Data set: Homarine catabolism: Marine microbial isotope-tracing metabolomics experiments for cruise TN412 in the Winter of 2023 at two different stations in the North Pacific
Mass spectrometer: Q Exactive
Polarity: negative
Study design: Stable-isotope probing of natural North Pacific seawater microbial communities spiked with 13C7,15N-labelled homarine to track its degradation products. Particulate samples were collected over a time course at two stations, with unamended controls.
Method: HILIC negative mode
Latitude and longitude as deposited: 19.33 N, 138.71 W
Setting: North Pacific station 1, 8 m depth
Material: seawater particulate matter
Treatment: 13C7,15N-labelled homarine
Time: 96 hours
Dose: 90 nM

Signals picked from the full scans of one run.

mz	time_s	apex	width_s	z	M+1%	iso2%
132.983	139	6.3e4	16	-	-	-
85.028	140	1.6e5	91	-	-	-
170.996	140	7.9e4	41	-	-	-
75.993	140	6.2e4	21	-	-	-
88.987	140	5.3e4	6	-	-	-
115.014	140	4.8e4	42	-	-	-
96.959	141	4.4e4	16	-	-	-
76.990	142	7.3e4	22	-	-	-
73.016	142	4.9e4	10	-	-	-
268.071	143	5.3e4	17	-	-	-
61.017	145	2.6e5	15	-	-	-
116.024	146	1.7e5	10	-	-	-
140.965	146	6.8e4	23	-	-	-
61.036	147	8.2e4	91	-	-	-
61.115	148	1.8e5	10	-	-	-
180.958	150	5.6e4	18	-	-	-
170.072	152	5.7e4	9	-	-	-
170.047	152	5.7e4	8	-	-	-
228.089	153	9.5e4	30	-	-	-
154.061	153	6.7e4	19	-	-	-
206.046	153	5.5e4	28	-	-	-
62.012	153	5.2e4	7	-	-	-
129.045	154	4.5e4	26	-	-	-
473.283	155	5.3e4	22	-	-	-
293.177	156	6.1e4	110	-	-	-
152.082	156	5.5e4	29	-	-	-
151.070	156	4.8e4	22	-	-	-
201.078	157	1.2e5	30	-	-	-
149.054	157	5.6e4	28	-	-	-
64.005	157	5.3e4	5	-	-	-
187.098	157	4.6e4	23	-	-	-
177.041	157	4.6e4	7	-	-	-
185.083	158	1.7e5	12	-	-	-
94.029	158	1.7e5	22	-	-	-
210.078	158	1.6e5	23	-	-	-
183.067	158	1.4e5	30	-	-	-
188.094	158	1.3e5	28	-	-	-
176.082	158	1.3e5	14	-	-	-
84.027	158	1.2e5	19	-	-	-
193.073	158	9.8e4	20	-	-	-
121.059	158	9.2e4	22	-	-	-
134.054	158	7.4e4	17	-	-	-
207.088	158	6.9e4	21	-	-	-
149.071	158	6.1e4	27	-	-	-
158.055	158	5.8e4	28	-	-	-
160.070	158	5.4e4	18	-	-	-
181.051	158	5.0e4	13	-	-	-
187.081	158	5.0e4	36	-	-	-
226.085	158	4.9e4	18	-	-	-
126.066	158	4.8e4	17	-	-	-
240.100	158	4.6e4	18	-	-	-
214.081	159	1.2e5	43	-	-	-
256.236	160	1.1e5	35	-	-	-
61.027	160	7.1e4	18	-	-	-
61.001	161	1.6e5	6	-	-	-
96.019	161	5.2e4	12	-	-	-
184.062	161	1.7e5	22	-	-	-
158.047	161	1.3e5	31	-	-	-
137.046	161	1.3e5	18	-	-	-
143.035	161	9.0e4	16	-	-	-
215.094	161	7.1e4	26	-	-	-
189.089	161	7.0e4	18	-	-	-
176.057	161	6.9e4	15	-	-	-
192.089	161	5.8e4	18	-	-	-
154.087	161	5.5e4	37	-	-	-
252.101	161	5.3e4	22	-	-	-
185.046	161	5.1e4	9	-	-	-
100.003	161	4.6e4	13	-	-	-
197.083	161	4.6e4	30	-	-	-
108.056	162	4.4e5	17	-	-	-
97.040	162	3.8e5	19	-	-	-
90.009	162	3.8e5	26	-	-	-
121.040	162	3.7e5	25	-	-	-
144.056	162	3.7e5	30	-	-	-
67.029	162	3.6e5	16	-	-	-
149.046	162	3.1e5	22	-	-	-
116.024	162	2.7e5	25	-	-	-
161.083	162	2.7e5	19	-	-	-
162.078	162	2.2e5	20	-	-	-
174.078	162	2.1e5	16	-	-	-
123.067	162	2.0e5	15	-	-	-
160.062	162	2.0e5	16	-	-	-
202.073	162	2.0e5	20	-	-	-
225.089	162	1.9e5	19	-	-	-
133.040	162	1.9e5	17	-	-	-
200.094	162	1.8e5	21	-	-	-
165.078	162	1.8e5	20	-	-	-
79.029	162	1.8e5	18	-	-	-
104.024	162	1.7e5	19	-	-	-
94.040	162	1.7e5	19	-	-	-
152.046	162	1.6e5	19	-	-	-
146.035	162	1.6e5	19	-	-	-
156.056	162	1.5e5	21	-	-	-
204.089	162	1.4e5	10	-	-	-
93.045	162	1.2e5	22	-	-	-
196.063	162	1.2e5	19	-	-	-
134.059	162	1.1e5	24	-	-	-
115.029	162	1.1e5	30	-	-	-
239.105	162	1.1e5	30	-	-	-
166.062	162	1.1e5	30	-	-	-
